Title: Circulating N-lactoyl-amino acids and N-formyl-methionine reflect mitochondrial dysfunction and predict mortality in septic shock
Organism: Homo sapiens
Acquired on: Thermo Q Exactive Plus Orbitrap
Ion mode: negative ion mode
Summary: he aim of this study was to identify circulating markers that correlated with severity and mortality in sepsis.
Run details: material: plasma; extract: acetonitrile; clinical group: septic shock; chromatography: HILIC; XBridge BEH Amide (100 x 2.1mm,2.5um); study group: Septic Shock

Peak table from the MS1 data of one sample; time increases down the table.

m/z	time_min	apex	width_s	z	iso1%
152.986	1.53	1.1e5	6	-	-
766.539	1.55	1.2e6	6	1	43
162.056	1.55	1.0e6	5	1	11
363.218	1.55	9.0e5	7	1	25
799.561	1.55	8.7e5	8	1	48
738.508	1.55	8.2e5	5	1	35
429.301	1.55	7.7e5	6	1	30
284.223	1.55	4.9e5	7	-	-
740.523	1.55	4.5e5	6	1	43
137.077	1.55	4.0e5	7	-	-
191.108	1.55	3.7e5	8	-	-
136.970	1.55	3.7e5	7	-	-
155.071	1.55	3.5e5	8	-	-
147.118	1.55	2.1e5	7	-	-
181.123	1.55	1.5e5	8	-	-
257.212	1.55	1.2e5	7	-	-
295.807	1.55	1.2e5	39	-	-
137.005	1.55	1.0e5	7	-	-
197.049	1.55	7.1e4	7	-	-
714.508	1.57	6.5e5	5	1	45
225.124	1.57	6.1e5	6	-	-
742.539	1.57	5.2e5	5	1	49
180.103	1.57	4.8e5	5	-	-
425.255	1.57	4.6e5	8	1	24
247.073	1.57	4.1e5	6	-	-
790.562	1.57	3.9e5	6	1	41
801.576	1.57	3.8e5	10	1	41
716.523	1.57	2.8e5	5	-	-
171.012	1.57	1.4e5	5	-	-
227.165	1.57	9.9e4	8	-	-
90.958	1.57	8.4e4	8	-	-
243.196	1.59	1.0e6	6	1	17
167.035	1.59	9.9e5	5	-	-
155.108	1.59	5.4e5	7	-	-
445.190	1.59	5.4e5	8	1	22
241.087	1.59	4.7e5	5	-	-
254.072	1.59	3.9e5	12	-	-
315.254	1.59	3.8e5	6	-	-
121.102	1.59	3.7e5	5	-	-
313.239	1.59	3.5e5	5	-	-
